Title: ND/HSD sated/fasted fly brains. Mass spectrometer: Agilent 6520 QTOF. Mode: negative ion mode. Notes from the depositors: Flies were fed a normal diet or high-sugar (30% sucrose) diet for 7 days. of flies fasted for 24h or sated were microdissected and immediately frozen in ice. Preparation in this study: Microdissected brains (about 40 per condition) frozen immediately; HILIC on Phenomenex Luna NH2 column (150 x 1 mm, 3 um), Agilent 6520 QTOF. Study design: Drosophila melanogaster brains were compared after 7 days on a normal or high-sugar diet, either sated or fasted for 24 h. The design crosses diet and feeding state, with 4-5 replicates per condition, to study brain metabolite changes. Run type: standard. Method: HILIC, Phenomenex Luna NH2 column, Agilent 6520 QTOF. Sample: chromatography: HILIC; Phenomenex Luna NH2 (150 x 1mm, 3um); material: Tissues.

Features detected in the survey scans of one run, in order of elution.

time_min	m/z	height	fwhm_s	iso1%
2.99	377.144	7.6e2	21	-
2.99	256.237	6.3e2	37	-
3.02	435.151	1.7e3	25	35
3.02	281.248	6.9e2	30	-
3.04	177.039	8.5e2	27	-
3.04	135.970	6.0e2	28	-
3.05	288.909	1.1e3	37	-
3.05	227.198	7.8e2	9	-
3.05	325.024	5.6e2	15	-
3.07	208.070	1.5e3	22	-
3.07	251.077	6.3e2	10	-
3.10	310.902	5.7e2	29	-
3.12	194.938	6.0e2	8	-
3.14	208.071	1.5e3	90	-
3.14	235.180	1.2e3	26	-
3.15	958.972	8.4e2	31	-
3.15	152.934	6.5e2	13	-
3.17	333.132	5.4e2	13	-
3.29	210.920	1.7e3	63	-
3.29	256.234	7.2e2	21	-
3.29	212.912	6.0e2	15	-
3.30	807.995	6.7e2	17	-
3.30	386.821	5.9e2	12	-
3.32	177.043	7.9e2	13	-
3.37	112.986	6.2e2	27	-
3.37	284.266	6.1e2	30	-
3.40	263.039	5.8e2	10	-
3.44	281.248	7.7e2	15	-
3.44	256.236	6.7e2	8	-
3.45	116.960	7.0e2	14	-
3.45	336.895	6.3e2	22	-
3.45	325.016	5.7e2	7	-
3.49	227.201	8.0e2	29	-
3.49	234.921	6.9e2	19	-
3.57	958.975	8.1e2	6	-
3.59	253.019	6.7e2	23	-
3.59	150.935	6.4e2	25	-
3.60	429.127	6.4e2	14	-
3.60	963.004	6.0e2	13	-
3.62	256.237	6.1e2	19	-
3.65	270.882	9.7e2	21	-
3.65	310.902	5.9e2	18	-
3.69	272.061	1.6e3	12	-
3.70	386.817	6.3e2	51	-
3.74	473.283	5.8e2	5	-
3.75	195.048	8.5e2	21	-
3.75	135.971	7.9e2	17	-
3.77	285.046	8.6e2	42	-
3.77	241.214	6.0e2	16	-
3.79	235.182	9.3e2	21	-
3.82	129.092	6.2e2	73	-
3.87	321.208	9.9e2	16	-
3.87	351.220	7.0e2	13	-
3.87	881.025	6.2e2	123	-
3.87	1016.989	5.7e2	67	-
3.87	194.938	5.6e2	19	-
3.89	205.159	7.0e2	90	-
3.90	193.056	1.1e3	9	-
3.90	994.028	5.8e2	79	-
3.90	807.994	5.7e2	12	-
3.90	251.020	5.5e2	12	-
3.92	1030.012	1.3e3	61	28
3.92	171.140	1.2e3	7	-
3.92	337.206	9.7e2	11	-
3.92	112.986	7.8e2	41	-
3.92	258.920	5.9e2	32	-
3.92	352.855	5.5e2	59	-
3.94	191.056	1.6e3	68	-
3.94	983.996	1.5e3	150	-
3.94	958.972	9.3e2	60	-
3.94	794.010	6.4e2	16	-
3.95	307.196	1.1e3	14	-
3.95	605.997	6.1e2	50	-
3.97	150.935	8.4e2	19	-
3.97	225.081	5.8e2	15	-
3.99	290.991	8.3e2	35	-
4.00	212.076	7.8e2	37	-
4.00	464.267	5.5e2	12	-
4.02	114.926	6.2e2	78	-
4.05	413.109	6.0e2	15	-
4.05	503.251	5.9e2	15	-
4.07	250.144	1.1e3	12	-
4.07	309.175	7.7e2	14	-
4.07	271.082	6.6e2	9	-
4.07	397.223	6.5e2	5	-
4.07	253.019	5.8e2	31	-
4.09	256.236	7.4e2	37	-
4.09	152.932	5.9e2	15	-
4.10	270.880	9.6e2	23	-
4.12	227.201	7.5e2	56	-
4.14	353.198	8.1e2	12	-
4.14	156.943	7.5e2	7	-
4.14	150.940	6.4e2	10	-
4.15	210.071	1.4e3	70	-
4.17	475.230	8.2e2	11	-
4.17	129.090	6.3e2	20	-
4.17	310.902	5.7e2	11	-
4.17	233.924	5.6e2	11	-
4.19	113.024	1.4e3	51	-
4.19	429.127	1.2e3	66	-
4.19	143.035	1.2e3	39	-
4.19	653.302	1.1e3	22	-
4.19	279.163	1.1e3	14	-
4.19	61.989	1.1e3	60	-
4.19	118.981	8.8e2	56	-
4.19	807.995	6.1e2	8	-
4.19	97.029	5.5e2	41	-
4.20	339.201	1.6e3	16	-
4.20	253.080	8.6e2	12	-
4.20	247.179	5.6e2	5	-
4.22	339.198	1.7e3	11	-
4.22	179.003	5.5e2	12	-
4.24	270.883	7.2e2	7	-
4.24	381.375	6.2e2	12	-
4.24	230.983	6.1e2	6	-
4.25	120.039	1.7e3	49	-
4.25	475.222	9.8e2	11	-
4.25	367.357	8.2e2	22	-
4.25	211.068	7.9e2	40	-
4.27	179.055	8.4e2	62	-
4.29	149.045	1.4e3	48	-
4.29	210.918	1.3e3	15	-
4.29	71.015	1.1e3	47	-
4.29	441.103	6.0e2	8	-
4.30	131.034	1.0e3	50	-
4.30	288.991	7.1e2	81	-
4.32	326.186	1.0e3	17	-
4.35	195.049	1.4e3	47	-
4.35	121.031	9.8e2	69	-
4.35	241.215	8.8e2	14	-
4.37	102.028	5.9e2	21	-
4.39	223.045	1.2e3	47	-
4.39	535.258	8.7e2	16	-
4.39	292.893	7.4e2	6	-
4.39	247.180	5.7e2	14	-
4.42	333.133	6.1e2	10	-
4.44	312.171	1.0e3	15	-
4.45	210.922	1.3e3	6	-
4.45	110.976	8.1e2	27	-
4.45	129.092	6.4e2	8	-
4.47	212.074	8.7e2	26	-
4.49	339.327	1.1e3	13	-
4.49	521.243	7.4e2	19	-
4.50	210.068	9.2e2	8	-
4.50	908.053	6.1e2	65	-
4.50	130.992	5.9e2	13	-
4.52	198.067	1.0e3	21	-
4.54	290.989	8.2e2	38	-
4.54	312.044	6.3e2	21	-
4.54	794.004	5.6e2	50	-
4.55	286.105	5.7e2	10	-
4.57	150.936	7.4e2	32	-
4.57	129.091	5.9e2	13	-
4.59	325.017	5.9e2	48	-
4.59	152.931	5.7e2	61	-
4.59	298.157	5.6e2	15	-
4.60	1031.979	8.4e2	84	-
4.60	337.308	6.1e2	15	-
4.62	391.017	1.8e3	79	-
4.62	225.080	6.3e2	12	-
4.64	390.014	5.6e2	8	-
4.64	325.309	5.5e2	17	-
4.64	138.018	5.4e2	7	-
4.65	119.977	6.2e2	37	-
4.70	141.018	9.0e2	13	-
4.70	194.936	8.8e2	5	-
4.70	71.013	7.8e2	8	-
4.72	256.237	7.4e2	12	-
4.72	325.184	6.6e2	11	-
4.75	211.067	8.7e2	18	-
4.75	605.996	6.9e2	50	-
4.77	192.903	9.4e2	21	-
4.77	223.044	9.2e2	20	-
4.77	156.949	8.5e2	15	-
4.77	212.075	7.5e2	29	-
4.79	807.986	8.5e2	46	-
4.79	258.921	7.9e2	20	-
4.79	727.997	7.4e2	7	-
4.79	311.164	7.1e2	6	-
4.80	352.856	7.3e2	33	-
4.80	297.279	6.3e2	25	-
4.82	156.945	1.2e3	70	-
4.82	251.095	5.8e2	7	-
4.84	270.881	1.4e3	59	-
4.84	336.898	7.0e2	30	-
4.85	177.041	1.3e3	115	-
4.85	285.046	1.1e3	33	-
4.85	958.969	1.1e3	46	-
4.85	245.184	9.9e2	15	-
4.85	417.070	7.0e2	15	-
4.87	235.181	8.9e2	75	-
4.87	271.085	6.6e2	35	-
4.90	391.020	8.5e2	9	-
4.90	297.276	6.9e2	11	-
4.90	428.125	5.4e2	12	-
4.92	691.976	1.3e3	141	-
4.92	194.903	7.2e2	35	-
4.92	230.989	6.1e2	9	-
4.94	191.057	5.9e2	37	-
4.95	174.957	1.2e3	11	-
4.95	179.054	5.8e2	20	-
4.97	174.056	6.9e2	16	-
4.99	195.047	8.0e2	27	-
5.02	186.973	9.3e2	42	-
5.04	249.031	1.3e3	9	-
5.05	272.059	5.9e2	9	-
5.07	1031.988	5.9e2	6	-
5.09	380.251	8.7e2	14	-
5.09	253.019	7.6e2	23	-
5.10	245.181	5.9e2	7	-
5.12	253.097	5.5e2	8	-
5.15	263.041	6.4e2	23	-
5.17	173.957	1.7e3	134	-
5.17	208.071	1.7e3	54	-
5.19	1031.979	7.7e2	59	-
5.19	706.995	7.2e2	50	-
5.20	286.101	5.5e2	18	-
5.22	310.900	1.2e3	46	-
5.22	252.094	6.9e2	8	-
5.22	129.093	6.0e2	13	-
5.25	114.926	8.0e2	34	-
5.25	391.019	6.2e2	20	-
5.25	258.923	5.6e2	8	-
5.29	301.216	1.1e3	17	-
5.29	352.857	6.3e2	21	-
5.29	138.020	6.3e2	29	-
5.30	280.985	6.3e2	18	-
5.32	212.915	6.1e2	33	-
5.39	249.027	1.6e3	13	-
5.39	234.925	8.8e2	8	-
5.39	196.900	6.4e2	12	-
5.42	271.084	8.1e2	31	-
5.44	234.921	1.3e3	57	-
5.45	253.018	8.0e2	8	-
5.45	235.179	6.9e2	10	-
5.49	155.946	1.3e3	103	-
5.49	270.884	1.2e3	7	-
5.49	150.936	6.9e2	32	-
5.50	258.920	7.5e2	67	-
5.52	116.962	8.6e2	40	-
5.52	241.073	5.6e2	17	-
5.54	366.885	8.2e2	35	-
5.54	287.911	7.4e2	45	-
5.54	294.889	6.5e2	30	-
5.55	310.903	1.1e3	9	-
5.55	1042.042	8.2e2	36	-
5.55	119.976	5.5e2	27	-
5.57	263.049	5.6e2	8	-
5.57	293.178	5.5e2	9	-
5.59	212.073	6.2e2	20	-
5.62	386.817	6.3e2	43	-
5.64	364.888	1.3e3	73	-
5.64	285.047	1.0e3	26	-
5.65	233.924	1.4e3	54	-
5.65	115.076	1.3e3	9	-
5.67	336.898	9.0e2	98	-
5.67	297.245	7.7e2	36	-
5.67	150.940	6.9e2	9	-
5.67	293.175	5.6e2	10	-
5.67	61.989	5.5e2	37	-
5.69	214.914	8.8e2	12	-
5.69	121.030	8.1e2	21	-
5.70	1034.991	1.3e3	56	-
5.70	177.041	1.0e3	13	-
5.70	129.090	7.4e2	9	-
5.70	253.020	6.2e2	9	-
5.72	156.944	8.8e2	6	-
5.72	287.914	6.0e2	7	-
5.74	208.070	1.4e3	51	-
5.74	261.056	7.6e2	16	-
5.74	209.933	5.5e2	20	-
5.75	205.159	7.5e2	15	-
5.75	352.852	6.5e2	14	-
5.75	112.984	5.5e2	10	-
5.77	246.045	6.5e2	8	-
5.79	112.987	6.4e2	15	-
5.80	310.901	1.5e3	58	-
5.82	116.962	8.9e2	23	-
5.82	377.087	8.3e2	41	-
5.82	807.990	8.1e2	36	-
5.82	727.993	7.8e2	56	-
5.82	794.009	6.4e2	6	-
5.84	270.881	1.5e3	53	-
5.84	192.902	1.2e3	55	-
5.84	141.016	7.7e2	47	-
5.84	233.046	7.3e2	27	-
5.85	233.041	7.8e2	11	-
5.85	174.059	5.8e2	21	-
5.87	263.043	6.8e2	21	-
5.87	150.938	5.7e2	9	-
5.87	248.043	5.7e2	4	-
5.87	110.976	5.4e2	39	-
5.89	234.922	1.1e3	41	-
5.89	194.938	7.8e2	32	-
5.89	186.973	7.6e2	33	-
5.89	1042.038	7.0e2	21	-
5.89	194.904	6.9e2	20	-
5.89	212.076	6.5e2	12	-
5.89	312.905	5.9e2	12	-
5.90	352.856	7.7e2	53	-
5.92	235.181	7.5e2	25	-
5.92	354.850	6.6e2	6	-
5.92	386.821	6.2e2	16	-
5.92	1016.990	5.8e2	45	-
5.94	246.045	6.3e2	12	-
5.95	293.890	5.8e2	17	-
6.00	213.187	5.7e2	12	-
6.00	304.233	5.5e2	8	-
6.00	377.082	5.4e2	7	-
6.05	606.000	5.8e2	23	-
6.09	370.863	5.7e2	8	-
6.15	261.055	7.6e2	7	-
6.17	143.108	1.0e3	34	-
6.19	301.217	1.3e3	71	34
6.19	256.235	8.4e2	19	-
6.19	706.991	8.2e2	15	-
6.19	325.016	7.6e2	17	-
6.19	271.086	6.3e2	18	-
6.20	177.040	8.8e2	17	-
6.22	447.129	5.5e2	9	-
6.24	212.913	6.5e2	11	-
6.24	246.047	5.7e2	17	-
6.27	969.008	7.5e2	14	-
6.29	1030.013	1.1e3	62	-
6.29	1042.041	1.0e3	4	-
6.29	261.058	8.0e2	13	-
6.29	258.923	7.1e2	20	-
6.29	1031.980	7.0e2	8	-
6.29	1016.991	6.9e2	13	-
6.29	807.992	6.3e2	20	-
6.30	199.168	1.3e3	11	-
6.30	253.018	6.4e2	8	-
6.32	213.185	9.4e2	12	-
6.34	249.027	1.1e3	8	-
6.34	235.181	6.3e2	16	-
6.34	248.045	6.0e2	16	-
6.34	214.912	5.5e2	7	-
6.35	234.928	1.0e3	14	-
6.40	313.221	1.6e3	11	-
6.40	325.022	6.9e2	20	-
6.42	116.966	8.2e2	10	-
6.47	270.884	1.1e3	13	-
6.47	155.950	1.0e3	10	-
6.47	192.909	8.8e2	7	-
6.47	135.973	5.4e2	23	-
6.49	233.930	1.2e3	6	-
6.49	132.941	9.1e2	6	-
6.49	336.904	8.6e2	11	-
6.49	213.189	7.9e2	11	-
6.49	115.080	7.8e2	6	-
6.50	143.112	1.1e3	6	-
6.52	208.076	1.2e3	6	-
6.54	263.052	6.0e2	8	-
6.55	256.240	5.9e2	7	-
6.57	213.185	8.4e2	6	-
6.59	303.235	6.7e2	8	-
6.59	186.972	6.4e2	4	-
6.60	313.217	8.5e2	10	-
6.60	256.237	8.0e2	10	-
6.60	286.099	5.4e2	16	-
6.62	249.022	1.3e3	7	-
6.62	120.039	7.6e2	10	-
6.62	327.018	6.0e2	16	-
6.62	303.230	5.8e2	12	-
6.64	209.067	1.5e3	48	-
6.64	227.202	1.2e3	11	-
6.64	192.901	1.0e3	12	-
6.65	249.027	1.6e3	12	-
6.65	807.989	7.8e2	17	-
6.67	968.996	6.7e2	29	-
6.67	272.880	5.8e2	11	-
6.67	354.852	5.4e2	7	-
6.69	235.179	7.5e2	10	-
6.72	997.013	1.4e3	16	29
6.72	377.088	7.1e2	9	-
6.72	129.092	6.1e2	16	-
6.74	116.962	8.6e2	17	-
6.74	301.216	7.2e2	5	-
6.75	233.923	1.3e3	13	-
6.77	263.043	9.1e2	14	-
6.77	281.248	7.3e2	42	-
6.77	214.913	7.0e2	15	-
6.79	253.018	6.9e2	19	-
6.80	285.044	1.2e3	11	-
6.80	235.182	8.2e2	6	-
6.80	274.881	7.2e2	15	-
6.82	213.184	6.0e2	14	-
6.84	208.072	1.6e3	13	-
6.84	192.904	1.1e3	11	-
6.84	285.048	1.0e3	12	-
6.84	194.902	8.8e2	9	-
6.84	352.855	8.5e2	62	-
6.84	301.212	5.5e2	11	-
6.85	135.033	1.3e3	8	-
6.85	293.893	7.0e2	29	-
6.87	186.974	1.0e3	4	-
6.87	958.971	9.8e2	158	-
6.87	1042.034	8.0e2	8	-
6.87	176.980	5.5e2	19	-
6.87	289.907	5.4e2	20	-
